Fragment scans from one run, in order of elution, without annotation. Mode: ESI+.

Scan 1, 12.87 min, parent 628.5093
Major, 10-100%: [489.4069 / 490.4924 / 515.4327 / 516.4177 / 517.4299 / 611.5819]
Minor, 0-10%: [140.1001 / 299.2370 / 341.3526 / 342.4010 / 377.3376 / 403.4383 / 460.9465 / 474.4584 / 475.5046 / 527.4219 / 529.4374 / 534.3226 / 543.0828 / 555.6099 / 556.4662 / 568.3767 / 569.3592 / 570.6888 / 584.1284 / 585.2597 / 610.5128 / 613.6009]

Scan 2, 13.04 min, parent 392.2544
Major, 10-100%: [306.1798 / 307.1833 / 308.1856 / 374.2419]
Minor, 0-10%: [98.0114 / 122.0231 / 141.9907 / 185.1156 / 203.1198 / 213.8358 / 290.1813 / 309.1714 / 364.2473]

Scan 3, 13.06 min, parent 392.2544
Major, 10-100%: [307.2002 / 308.2101 / 374.2645]
Minor, 0-10%: [149.0179 / 289.2485 / 290.1800 / 306.1763 / 309.1772 / 364.3025 / 375.1005]

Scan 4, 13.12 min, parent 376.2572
Major, 10-100%: [209.1840 / 292.2493 / 293.2677 / 294.2992 / 302.2630 / 316.3615 / 318.2533 / 358.2556 / 359.3410]
Minor, 0-10%: [195.1886 / 275.2842 / 288.2047 / 291.0115 / 303.3068 / 319.2330 / 330.3198 / 331.2127 / 341.2135]

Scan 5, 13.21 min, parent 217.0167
Major, 10-100%: [133.0003 / 147.0933 / 155.0764 / 157.0295 / 157.9941 / 161.1556 / 173.0759 / 175.0977 / 176.0049 / 183.1248 / 189.1471 / 199.0818]
Minor, 0-10%: [61.9975 / 83.0667 / 85.0130 / 86.0991 / 87.0040 / 95.1203 / 104.9982 / 107.0173 / 109.0882 / 111.0495 / 114.1227 / 114.9681 / 117.1304 / 121.0097 / 123.0231 / 129.0426 / 135.1703 / 144.9580 / 149.0410 / 159.1573 / 181.0066 / 188.0196 / 199.9341]

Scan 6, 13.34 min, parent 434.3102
Major, 10-100%: [171.0935 / 185.0555 / 277.1937 / 305.0594 / 321.0607 / 322.8413 / 348.8725 / 350.0637 / 374.1500 / 376.1768 / 377.1928 / 389.2997 / 399.2855 / 416.4078 / 417.3044 / 418.3340 / 425.3538 / 434.3152]
Minor, 0-10%: [203.0526 / 262.1636 / 263.2250 / 275.0723 / 276.2127 / 281.1085 / 290.2064 / 311.2224 / 324.1666 / 325.0489 / 328.3222 / 332.3612 / 347.3652 / 372.8637 / 378.2474 / 388.3425 / 393.2348 / 403.8373]

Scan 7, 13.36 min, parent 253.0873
Major, 10-100%: [193.0754 / 195.0434 / 211.0322 / 217.1403 / 235.1987]
Minor, 0-10%: [59.0570 / 83.0448 / 95.0399 / 97.0484 / 109.0452 / 111.0624 / 113.0268 / 121.0493 / 123.0403 / 125.0455 / 127.0541 / 137.0479 / 138.1361 / 139.1282 / 141.0674 / 151.0906 / 154.9968 / 159.0632 / 163.1343 / 165.1330 / 167.1359 / 169.0671 / 175.0384 / 177.1951 / 179.1194 / 181.1422 / 191.1418 / 197.1142 / 207.1688 / 221.1136 / 236.1649]

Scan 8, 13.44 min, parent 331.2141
Major, 10-100%: [149.0642 / 252.9776 / 255.0231 / 271.2744 / 285.1298 / 289.2112 / 295.1805 / 303.2882 / 313.1675 / 314.2072 / 331.2158]
Minor, 0-10%: [123.1127 / 130.1272 / 137.1002 / 148.0459 / 163.0280 / 165.0518 / 174.9589 / 177.0558 / 191.2061 / 201.0667 / 203.0922 / 207.0963 / 209.1311 / 225.1232 / 227.2827 / 229.0541 / 231.0459 / 243.0590 / 245.0711 / 246.7370 / 257.2172 / 272.2649 / 273.2815 / 287.1497 / 290.1317]

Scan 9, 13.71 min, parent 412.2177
Major, 10-100%: [313.1512 / 355.1488 / 356.1568 / 412.2190]
Minor, 0-10%: [257.0889 / 298.0791 / 328.1622 / 369.2136]

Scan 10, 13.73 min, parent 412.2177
Major, 10-100%: [313.1754 / 355.2217 / 356.1866 / 369.2652]
Minor, 0-10%: [328.2487 / 357.1865 / 394.3619 / 395.4326]

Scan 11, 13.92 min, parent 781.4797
Major, 10-100%: [390.2466 / 391.2481 / 589.5043 / 622.1292 / 632.5242 / 666.5501 / 679.2766 / 683.5706 / 696.1390 / 697.3017 / 705.4648 / 719.2963 / 729.6572 / 745.3601 / 750.8748 / 763.5757 / 764.5412]
Minor, 0-10%: [327.3560 / 357.0326 / 363.7745 / 392.2448 / 485.0480 / 534.2542 / 581.3431 / 627.5735 / 665.4514 / 685.2374 / 694.2344 / 720.5783 / 722.6008 / 723.5533 / 733.1850 / 736.6929 / 737.4684 / 739.7938 / 746.2319]

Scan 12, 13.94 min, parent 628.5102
Major, 10-100%: [516.3913 / 517.4139]
Minor, 0-10%: [341.3326 / 377.2900 / 403.2747 / 434.2623 / 474.3818 / 475.4312 / 489.3720 / 490.4881 / 515.4338 / 526.3949 / 543.4692 / 544.3597 / 555.5837 / 610.4384 / 611.4437 / 613.4833 / 614.5309]

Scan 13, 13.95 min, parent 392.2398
Major, 10-100%: [306.1801 / 307.1833 / 308.1855 / 392.2432]
Minor, 0-10%: [187.7913 / 295.9169 / 309.1688 / 364.2482 / 374.2422 / 380.3367 / 380.8728]

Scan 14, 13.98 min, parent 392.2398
Major, 10-100%: [290.2122 / 306.2494 / 307.2276 / 308.2084 / 374.3115]
Minor, 0-10%: [223.1216 / 224.1000 / 289.2271 / 309.1667 / 363.3064 / 364.2676 / 373.3524]

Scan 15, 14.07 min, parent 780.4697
Major, 10-100%: [366.9709 / 390.2181 / 391.1909 / 403.1944 / 469.3140 / 471.3262 / 503.0931 / 508.5827 / 537.4415 / 555.4329 / 595.7576 / 635.5203 / 640.4678 / 649.1672 / 661.5849 / 678.4091 / 679.2451 / 682.7165 / 693.4477 / 695.4775 / 696.2834 / 700.0931 / 719.5018 / 720.5836 / 721.6608 / 722.5407 / 734.1970 / 736.2500 / 737.2956 / 745.3492 / 749.0665 / 749.9300 / 751.3378 / 762.6265 / 763.5799 / 765.0491]

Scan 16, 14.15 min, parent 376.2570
Major, 10-100%: [293.2086 / 302.1549 / 358.2885 / 359.3072]
Minor, 0-10%: [121.0403 / 154.0206 / 173.1140 / 209.2482 / 210.1770 / 218.2185 / 221.2506 / 233.0838 / 241.0591 / 245.2594 / 266.1827 / 288.1288 / 291.6841 / 299.1941 / 303.0060 / 309.1256 / 313.1189 / 316.2220 / 317.2452 / 318.7157 / 319.3409 / 321.0718 / 330.2405 / 340.3033 / 357.0874]

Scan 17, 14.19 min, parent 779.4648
Major, 10-100%: [216.9482 / 307.8690 / 397.4297 / 453.5070 / 466.4441 / 482.2616 / 491.7447 / 494.1968 / 559.5145 / 579.8897 / 580.5724 / 592.7673 / 594.6092 / 595.5442 / 597.5283 / 620.1102 / 637.5844 / 677.3973 / 681.6271 / 683.4144 / 692.1832 / 694.7451 / 697.4634 / 700.5181 / 705.5910 / 707.5851 / 716.6512 / 721.6252 / 735.1976 / 736.3293 / 737.4124 / 747.7512 / 748.7439 / 757.5163 / 761.6686 / 762.4824]

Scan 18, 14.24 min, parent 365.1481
Major, 10-100%: [123.0562 / 263.2126 / 291.2503 / 305.1812 / 307.2194 / 347.3096]
Minor, 0-10%: [125.0829 / 149.0276 / 165.1595 / 185.1205 / 193.0075 / 202.9590 / 221.1783 / 237.1949 / 239.1022 / 243.1880 / 245.0948 / 247.1042 / 249.2244 / 253.2749 / 273.2738 / 277.1384 / 280.8915 / 282.9745 / 303.1635 / 308.2935 / 309.1797 / 311.2797 / 319.2803 / 322.2885 / 323.2423 / 329.3358 / 333.2561 / 337.2218 / 346.4172 / 348.3132]

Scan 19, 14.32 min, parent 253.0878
Major, 10-100%: [193.0118 / 195.1048 / 210.9608 / 217.2339 / 221.0575 / 235.1452]
Minor, 0-10%: [71.0588 / 81.0378 / 95.0573 / 109.1115 / 111.1330 / 113.0405 / 123.0142 / 125.1342 / 135.0598 / 137.1150 / 138.1699 / 139.0987 / 141.0383 / 142.9281 / 149.0882 / 151.1222 / 153.0716 / 165.0770 / 169.0047 / 177.0540 / 178.1292 / 179.1372 / 181.1910 / 183.1611 / 196.1446 / 197.0772 / 207.1774 / 208.9336 / 225.1949 / 236.1513]

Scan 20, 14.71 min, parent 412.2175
Major, 10-100%: [313.1512 / 355.1488 / 356.1567 / 412.2190]
Minor, 0-10%: [257.0889 / 271.0919 / 298.0788 / 328.1622 / 369.2133]

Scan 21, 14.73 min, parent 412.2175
Major, 10-100%: [355.2241 / 356.2207 / 369.2861]
Minor, 0-10%: [313.2042 / 357.2491 / 394.3698]

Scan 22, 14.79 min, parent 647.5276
Major, 10-100%: [508.4319 / 526.5895 / 535.4731 / 536.5015 / 600.6450 / 629.6891]
Minor, 0-10%: [140.0859 / 283.0771 / 396.2446 / 414.4943 / 460.5104 / 461.4544 / 486.4334 / 488.5090 / 509.4896 / 517.5626 / 527.5259 / 534.5392 / 562.9736 / 573.4988 / 587.6177 / 588.6749 / 590.3668 / 601.5695 / 630.6283 / 631.4787 / 637.9607]

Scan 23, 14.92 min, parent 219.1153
Major, 10-100%: [90.9840 / 123.1242 / 134.9868 / 137.0440 / 140.9677 / 159.0415 / 163.0722 / 177.1400 / 178.0642 / 191.1124 / 201.1538]
Minor, 0-10%: [63.0722 / 93.0331 / 106.9855 / 109.0173 / 121.0154 / 125.0145 / 130.9319 / 147.0609 / 157.1252 / 161.0231 / 175.0042 / 176.1524 / 187.0812 / 189.0168 / 196.2051 / 202.0457]

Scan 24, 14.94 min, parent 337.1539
Major, 10-100%: [263.2826 / 281.0570 / 301.2931 / 319.2570]
Minor, 0-10%: [109.0819 / 123.0854 / 125.0912 / 135.1045 / 137.1416 / 138.9969 / 149.0450 / 151.1018 / 163.0431 / 167.0977 / 177.1960 / 179.0930 / 181.1709 / 191.1567 / 193.1346 / 195.1028 / 205.0909 / 207.1362 / 209.1218 / 221.1384 / 223.2218 / 235.1264 / 237.1815 / 245.2874 / 249.2604 / 251.1702 / 273.1692 / 277.2299 / 279.2037 / 283.2857 / 291.2974 / 295.2935]

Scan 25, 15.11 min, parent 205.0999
Major, 10-100%: [95.0826 / 106.9924 / 121.0197 / 135.0661 / 147.0108 / 149.0982 / 163.1198 / 163.9597 / 187.1352]
Minor, 0-10%: [57.0521 / 81.0302 / 83.0786 / 84.0902 / 97.0325 / 110.9097 / 118.9388 / 123.1553 / 145.1920 / 159.0471 / 188.1251 / 199.1119 / 200.2401]

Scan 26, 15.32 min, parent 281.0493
Major, 10-100%: [223.1279 / 245.2251 / 263.1813 / 264.1968]
Minor, 0-10%: [95.1250 / 97.0626 / 109.0777 / 111.1150 / 123.0441 / 125.0054 / 135.0802 / 137.0279 / 139.1036 / 141.0865 / 147.0602 / 149.0648 / 151.1195 / 155.1362 / 161.1713 / 163.1513 / 165.1179 / 169.0975 / 175.1302 / 179.1390 / 185.1222 / 189.1352 / 193.2154 / 197.1479 / 207.0444 / 221.2148 / 225.1615 / 235.1848 / 239.1995 / 246.2751 / 253.2106 / 262.2777]

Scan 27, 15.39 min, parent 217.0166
Major, 10-100%: [155.0266 / 157.0103 / 158.0058 / 161.1068 / 173.0453 / 175.1493 / 175.9424 / 199.0761]
Minor, 0-10%: [83.0286 / 85.1109 / 89.1013 / 95.0759 / 111.1057 / 119.0174 / 124.9959 / 129.0155 / 135.1047 / 143.0014 / 145.0281 / 147.0826 / 148.9871 / 159.0774 / 174.0892 / 198.1465 / 200.0647]

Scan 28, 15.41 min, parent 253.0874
Major, 10-100%: [151.0841 / 193.0188 / 194.9941 / 207.2300 / 211.0581 / 235.1596]
Minor, 0-10%: [59.0610 / 83.0567 / 95.1317 / 97.0335 / 99.1085 / 107.1028 / 109.1339 / 113.0517 / 121.0827 / 123.0482 / 125.0052 / 127.1302 / 128.9983 / 137.1183 / 138.0910 / 139.0469 / 141.0388 / 155.1316 / 161.1359 / 165.1753 / 169.0822 / 175.0503 / 177.0113 / 181.1254 / 189.0696 / 196.0387 / 197.1414 / 217.2259 / 225.2786 / 236.2155]

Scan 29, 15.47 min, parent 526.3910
Major, 10-100%: [227.1255 / 385.2629 / 509.3703]
Minor, 0-10%: [508.3946 / 509.9731]

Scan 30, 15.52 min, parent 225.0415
Major, 10-100%: [111.0809 / 151.1752 / 155.0332 / 179.0781 / 183.1349 / 189.2279 / 207.1952 / 208.2108 / 209.0881]
Minor, 0-10%: [80.9984 / 83.0885 / 97.0427 / 98.9920 / 105.0840 / 113.0250 / 121.0290 / 127.0981 / 133.0960 / 135.1155 / 136.0462 / 137.0921 / 139.0161 / 141.0820 / 149.1893 / 153.1678 / 161.1715 / 164.1263 / 167.0898 / 168.1295 / 169.1277 / 181.1706 / 183.9879 / 193.1218 / 197.1379 / 206.2590 / 211.1200]

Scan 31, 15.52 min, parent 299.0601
Major, 10-100%: [270.2784 / 271.2815]
Minor, 0-10%: [91.0536 / 92.0572 / 105.0326 / 133.1172 / 149.1338 / 220.0391 / 220.1934 / 243.1734 / 256.2619 / 257.1528 / 266.7618 / 268.2612 / 281.1868]

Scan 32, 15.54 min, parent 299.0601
Major, 10-100%: [199.1297 / 220.2118 / 221.2238 / 239.2068 / 257.2117 / 270.3069 / 281.2498 / 282.2983 / 283.0793]
Minor, 0-10%: [121.0864 / 123.0941 / 137.0895 / 141.0464 / 149.0932 / 151.1146 / 155.0634 / 163.1232 / 167.0479 / 171.0896 / 175.1806 / 181.1873 / 183.2225 / 191.2138 / 195.2456 / 201.1475 / 206.1736 / 207.1565 / 215.1319 / 225.0963 / 235.2904 / 241.1227 / 243.2774 / 251.2855 / 254.7655 / 268.3127 / 280.1630]

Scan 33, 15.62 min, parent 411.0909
Major, 10-100%: [216.9247 / 289.1369 / 309.0928 / 323.2424 / 337.3116 / 351.2379 / 365.3619 / 369.3128 / 375.3116 / 392.3533 / 393.2910 / 394.2975]
Minor, 0-10%: [122.9684 / 165.1156 / 175.1268 / 223.1879 / 245.2185 / 253.1490 / 265.3127 / 267.1008 / 279.2043 / 295.0671 / 299.2525 / 305.3315 / 324.7161 / 326.0671 / 326.9576 / 328.7644 / 334.3709 / 348.2503 / 350.3999 / 353.2628 / 357.3449 / 385.6921 / 391.2911 / 402.8544]

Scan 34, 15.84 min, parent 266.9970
Major, 10-100%: [223.9772 / 224.9781]
Minor, 0-10%: [95.0849 / 97.0659 / 97.1008 / 98.9836 / 109.0645 / 109.1005 / 121.1015 / 123.0803 / 123.1167 / 143.0996 / 169.0846 / 203.9773 / 209.1895 / 210.8745 / 225.1255 / 225.2202 / 227.9240 / 237.9192 / 248.2440 / 249.1824]

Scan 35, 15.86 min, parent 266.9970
Major, 10-100%: [123.0050 / 165.1595 / 169.0486 / 207.0583 / 209.1862 / 211.0874 / 225.2029 / 231.2010 / 248.2644 / 249.1652]
Minor, 0-10%: [85.0896 / 95.0912 / 109.1266 / 111.0988 / 121.1545 / 122.1638 / 125.0631 / 135.0630 / 139.0878 / 141.0259 / 149.1093 / 151.1676 / 155.1059 / 161.0185 / 163.1126 / 167.1635 / 179.1093 / 181.1438 / 183.1806 / 191.1639 / 193.1313 / 203.0475 / 205.1738 / 221.1981 / 235.2525 / 239.2752]

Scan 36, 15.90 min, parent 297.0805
Major, 10-100%: [219.0872 / 279.2026 / 281.0099]
Minor, 0-10%: [91.0940 / 137.1039 / 167.0807 / 169.1569 / 179.1150 / 181.1358 / 193.1854 / 205.1143 / 237.2105 / 243.2956 / 251.1633 / 255.1560 / 261.2436]

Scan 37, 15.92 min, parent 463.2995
Major, 10-100%: [303.1805 / 463.3008]
Minor, 0-10%: [128.9540 / 197.1277 / 205.9056 / 223.8101 / 283.2817 / 375.2497 / 405.2513 / 415.0457]

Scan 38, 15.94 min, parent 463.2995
Major, 10-100%: [403.3729 / 405.2414 / 445.4944 / 446.4046 / 455.0459 / 463.3051]
Minor, 0-10%: [201.0738 / 255.1931 / 270.2213 / 277.1480 / 279.2775 / 295.0450 / 333.1381 / 339.3539 / 364.2937 / 367.3477 / 370.8992 / 375.3853 / 376.3219 / 378.3580 / 381.2250 / 383.3989 / 389.3169 / 391.3413 / 402.2289 / 407.2935 / 417.3651 / 418.6527 / 419.4257 / 420.2702 / 427.4396 / 428.3608 / 432.8284 / 433.6523 / 444.4818 / 451.8989]

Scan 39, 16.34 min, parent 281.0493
Major, 10-100%: [245.1997 / 263.1693 / 264.1465]
Minor, 0-10%: [95.0750 / 97.0606 / 121.0434 / 122.9849 / 133.0174 / 135.1165 / 137.0182 / 141.0539 / 142.1067 / 149.0599 / 151.0732 / 153.0438 / 155.0423 / 161.1004 / 163.1275 / 165.1107 / 169.0053 / 170.1433 / 175.1115 / 177.1419 / 179.1148 / 183.0624 / 197.1936 / 205.2527 / 206.2635 / 207.2042 / 221.2170 / 223.2428 / 225.1437 / 235.1696 / 239.1469 / 246.2570 / 253.2497]

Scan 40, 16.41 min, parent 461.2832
Major, 10-100%: [321.3175 / 339.2116 / 348.4219 / 349.4172 / 403.4528 / 405.3060 / 416.9655 / 443.3832 / 444.3451]
Minor, 0-10%: [141.0835 / 217.1328 / 269.1120 / 283.1176 / 289.1145 / 293.2718 / 303.2117 / 307.2916 / 312.2935 / 322.1635 / 323.1319 / 329.1944 / 340.1846 / 341.3551 / 357.2744 / 359.2522 / 361.2806 / 370.8122 / 376.1967 / 377.0869 / 387.3198 / 400.3899 / 401.3273 / 414.8281 / 415.4665 / 419.3564 / 445.2170]

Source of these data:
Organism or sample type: Homo sapiens
Instrument: LTQ Orbitrap Velos
Study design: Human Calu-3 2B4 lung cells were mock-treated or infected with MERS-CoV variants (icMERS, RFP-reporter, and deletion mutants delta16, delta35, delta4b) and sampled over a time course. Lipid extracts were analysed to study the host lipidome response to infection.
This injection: treatment: MERS-CoV expressing RFP infection; material: Calu-3 2B4 cells; time: 0 hours; method: lipidomics, positive mode
Study: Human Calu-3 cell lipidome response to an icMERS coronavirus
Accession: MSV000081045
